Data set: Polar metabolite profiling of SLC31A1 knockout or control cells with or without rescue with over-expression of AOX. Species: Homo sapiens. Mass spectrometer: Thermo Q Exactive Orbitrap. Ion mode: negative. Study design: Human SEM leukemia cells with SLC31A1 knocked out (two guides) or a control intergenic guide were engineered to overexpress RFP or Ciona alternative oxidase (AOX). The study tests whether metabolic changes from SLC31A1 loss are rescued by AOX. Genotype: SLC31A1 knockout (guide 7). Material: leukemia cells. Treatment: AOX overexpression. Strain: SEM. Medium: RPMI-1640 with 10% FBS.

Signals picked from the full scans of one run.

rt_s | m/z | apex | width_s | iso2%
472 | 369.086 | 3.5e5 | 10 | -
472 | 371.030 | 3.1e5 | 4 | -
472 | 373.063 | 2.5e5 | 6 | -
472 | 293.069 | 2.4e5 | 7 | -
472 | 267.073 | 2.2e5 | 13 | -
472 | 247.063 | 2.0e5 | 12 | -
472 | 231.032 | 2.0e5 | 4 | -
472 | 164.983 | 1.9e5 | 7 | -
472 | 302.052 | 1.8e5 | 9 | -
472 | 379.070 | 1.5e5 | 4 | -
472 | 394.009 | 1.4e5 | 10 | -
472 | 535.053 | 1.4e5 | 10 | -
472 | 359.084 | 1.3e5 | 9 | -
472 | 383.029 | 1.2e5 | 7 | -
472 | 381.067 | 1.2e5 | 4 | -
472 | 368.090 | 1.2e5 | 3 | -
472 | 517.051 | 1.1e5 | 4 | -
472 | 413.095 | 1.1e5 | 13 | -
472 | 467.086 | 1.1e5 | 4 | -
472 | 489.054 | 1.1e5 | 4 | -
472 | 239.004 | 1.0e5 | 4 | -
472 | 244.023 | 9.5e4 | 7 | -
472 | 448.079 | 9.2e4 | 6 | -
472 | 578.950 | 8.8e4 | 4 | -
472 | 449.007 | 8.4e4 | 4 | -
472 | 489.090 | 7.5e4 | 7 | -
473 | 329.073 | 1.3e6 | 9 | -
473 | 135.022 | 8.2e5 | 7 | -
473 | 163.080 | 7.5e5 | 10 | -
473 | 249.043 | 5.8e5 | 8 | -
473 | 189.041 | 3.5e5 | 9 | -
473 | 418.996 | 2.9e5 | 6 | -
473 | 351.056 | 1.6e5 | 10 | -
473 | 353.037 | 1.6e5 | 16 | -
473 | 247.027 | 1.5e5 | 4 | -
473 | 248.047 | 1.5e5 | 6 | -
473 | 237.062 | 1.4e5 | 6 | -
473 | 325.059 | 1.4e5 | 6 | -
473 | 363.058 | 1.2e5 | 6 | -
473 | 405.087 | 1.2e5 | 4 | -
473 | 322.980 | 1.1e5 | 3 | -
473 | 367.990 | 1.1e5 | 4 | -
473 | 271.046 | 1.1e5 | 4 | -
473 | 258.034 | 1.0e5 | 4 | -
473 | 233.067 | 9.6e4 | 4 | -
473 | 395.084 | 9.6e4 | 4 | -
474 | 459.045 | 3.5e5 | 7 | -
474 | 307.012 | 9.6e4 | 6 | -
475 | 361.078 | 3.3e5 | 24 | -
475 | 363.094 | 3.0e5 | 9 | -
475 | 197.808 | 3.0e5 | 6 | -
475 | 287.041 | 2.5e5 | 3 | -
475 | 103.031 | 2.5e5 | 13 | -
475 | 441.089 | 2.3e5 | 22 | -
475 | 317.994 | 1.3e5 | 3 | -
475 | 395.045 | 1.2e5 | 3 | -
475 | 366.971 | 1.2e5 | 10 | -
475 | 426.938 | 1.2e5 | 3 | -
476 | 431.052 | 1.2e5 | 7 | -
476 | 271.067 | 1.5e6 | 4 | -
476 | 313.024 | 1.3e6 | 6 | -
476 | 321.047 | 8.6e5 | 25 | -
476 | 155.000 | 7.6e5 | 9 | -
476 | 162.970 | 4.2e5 | 7 | -
476 | 228.010 | 3.1e5 | 10 | -
476 | 295.013 | 2.8e5 | 9 | -
476 | 403.556 | 2.3e5 | 6 | -
476 | 343.034 | 2.2e5 | 7 | -
476 | 250.029 | 2.2e5 | 6 | -
476 | 357.069 | 1.6e5 | 10 | -
476 | 326.073 | 1.5e5 | 6 | -
476 | 381.030 | 1.3e5 | 6 | -
476 | 325.024 | 1.2e5 | 7 | -
476 | 393.048 | 1.1e5 | 4 | -
476 | 449.007 | 1.0e5 | 4 | -
476 | 527.127 | 1.0e5 | 6 | -
477 | 316.991 | 7.2e5 | 13 | -
478 | 391.002 | 2.4e5 | 7 | -
478 | 273.073 | 2.2e5 | 6 | -
478 | 289.056 | 1.6e5 | 4 | -
479 | 135.038 | 9.6e5 | 7 | -
479 | 135.039 | 6.5e5 | 6 | -
479 | 210.983 | 6.4e5 | 24 | -
479 | 351.094 | 2.5e5 | 14 | -
479 | 339.058 | 2.1e5 | 6 | -
479 | 333.084 | 1.9e5 | 7 | -
479 | 341.074 | 1.8e5 | 4 | -
479 | 417.066 | 1.6e5 | 3 | -
479 | 230.067 | 1.4e5 | 3 | -
479 | 387.079 | 1.3e5 | 3 | -
479 | 578.950 | 1.3e5 | 6 | -
479 | 375.058 | 1.2e5 | 3 | -
479 | 273.062 | 1.0e5 | 3 | -
481 | 249.025 | 1.4e6 | 44 | -
481 | 226.013 | 9.2e5 | 23 | -
481 | 149.046 | 6.1e5 | 16 | -
481 | 183.007 | 4.9e5 | 13 | -
481 | 343.052 | 4.2e5 | 6 | -
481 | 315.057 | 3.3e5 | 6 | -
481 | 377.035 | 2.8e5 | 6 | -
481 | 392.037 | 2.5e5 | 12 | -
481 | 244.023 | 1.7e5 | 6 | -
481 | 302.051 | 1.4e5 | 4 | -
481 | 330.022 | 1.2e5 | 7 | -
482 | 365.054 | 1.3e6 | 11 | -
482 | 362.042 | 7.2e5 | 12 | -
482 | 130.023 | 7.1e5 | 12 | -
482 | 112.988 | 5.6e5 | 4 | -
482 | 100.040 | 3.4e5 | 34 | -
482 | 356.056 | 2.2e5 | 4 | -
482 | 371.047 | 1.9e5 | 7 | -
482 | 264.073 | 1.9e5 | 4 | -
482 | 375.999 | 1.5e5 | 15 | -
482 | 403.061 | 1.3e5 | 6 | -
482 | 256.236 | 1.2e5 | 4 | -
482 | 380.092 | 1.2e5 | 4 | -
482 | 326.073 | 1.2e5 | 6 | -
483 | 358.040 | 1.9e5 | 19 | -
484 | 391.033 | 1.2e6 | 10 | -
484 | 214.997 | 9.3e5 | 12 | -
484 | 285.025 | 3.7e5 | 17 | -
484 | 299.022 | 2.9e5 | 10 | -
484 | 316.037 | 2.5e5 | 18 | -
484 | 401.058 | 2.2e5 | 7 | -
484 | 290.041 | 2.1e5 | 16 | -
484 | 309.083 | 1.7e5 | 4 | -
484 | 390.075 | 1.5e5 | 4 | -
484 | 350.042 | 1.5e5 | 4 | -
484 | 241.035 | 1.3e5 | 4 | -
484 | 322.981 | 1.2e5 | 4 | -
484 | 328.993 | 1.1e5 | 4 | -
485 | 88.040 | 1.4e6 | 25 | -
485 | 182.010 | 6.9e5 | 91 | -
485 | 288.041 | 4.1e5 | 16 | -
485 | 202.973 | 3.4e5 | 10 | -
485 | 73.029 | 2.7e5 | 40 | -
485 | 331.029 | 2.5e5 | 20 | -
485 | 384.051 | 2.5e5 | 9 | -
485 | 262.057 | 2.5e5 | 18 | -
485 | 321.083 | 2.3e5 | 10 | -
485 | 86.001 | 2.3e5 | 15 | -
485 | 344.030 | 1.9e5 | 4 | -
485 | 357.068 | 1.6e5 | 4 | -
485 | 469.083 | 1.4e5 | 7 | -
487 | 145.025 | 9.8e5 | 6 | -
487 | 144.997 | 9.2e5 | 6 | -
487 | 373.079 | 8.5e5 | 24 | -
487 | 145.003 | 8.4e5 | 4 | -
487 | 145.034 | 7.1e5 | 4 | -
487 | 336.058 | 6.4e5 | 10 | -
487 | 140.983 | 5.6e5 | 22 | -
487 | 364.058 | 3.8e5 | 13 | -
487 | 206.031 | 3.6e5 | 16 | -
487 | 390.036 | 2.8e5 | 12 | -
487 | 305.016 | 2.7e5 | 4 | -
487 | 312.066 | 2.6e5 | 7 | -
487 | 189.041 | 2.5e5 | 24 | -
487 | 323.080 | 2.5e5 | 6 | -
487 | 223.046 | 2.2e5 | 4 | -
487 | 325.042 | 2.0e5 | 4 | -
487 | 379.033 | 1.6e5 | 10 | -
487 | 325.079 | 1.6e5 | 4 | -
487 | 286.057 | 1.5e5 | 4 | -
487 | 446.992 | 1.5e5 | 3 | -
487 | 426.938 | 1.5e5 | 4 | -
487 | 350.055 | 1.4e5 | 3 | -
488 | 345.028 | 3.6e5 | 9 | -
488 | 160.025 | 9.9e5 | 16 | -
488 | 112.988 | 5.6e5 | 6 | -
488 | 405.067 | 3.2e5 | 21 | -
488 | 379.070 | 2.7e5 | 9 | -
488 | 127.999 | 2.5e5 | 7 | -
488 | 166.015 | 2.2e5 | 6 | -
488 | 395.064 | 1.8e5 | 13 | -
488 | 245.078 | 1.4e5 | 4 | -
488 | 393.068 | 1.2e5 | 16 | -
488 | 350.976 | 1.2e5 | 4 | -
488 | 244.023 | 1.2e5 | 4 | -
488 | 359.025 | 1.1e5 | 4 | -
488 | 381.990 | 1.1e5 | 4 | -
488 | 359.063 | 1.0e5 | 7 | -
488 | 394.069 | 1.0e5 | 4 | -
488 | 419.065 | 1.0e5 | 3 | -
488 | 371.063 | 9.3e4 | 4 | -
490 | 235.046 | 1.1e6 | 10 | -
490 | 191.039 | 8.2e5 | 21 | -
490 | 317.033 | 7.8e5 | 18 | -
490 | 323.044 | 4.2e5 | 20 | -
490 | 364.041 | 3.7e5 | 15 | -
490 | 351.039 | 3.2e5 | 17 | -
490 | 381.049 | 2.3e5 | 19 | -
490 | 113.024 | 2.3e5 | 6 | -
490 | 351.075 | 2.0e5 | 12 | -
490 | 322.049 | 1.8e5 | 28 | -
490 | 366.970 | 1.6e5 | 4 | -
490 | 305.033 | 1.5e5 | 4 | -
490 | 353.073 | 1.4e5 | 11 | -
490 | 409.044 | 1.4e5 | 4 | -
490 | 248.078 | 1.3e5 | 4 | -
490 | 506.981 | 1.2e5 | 10 | -
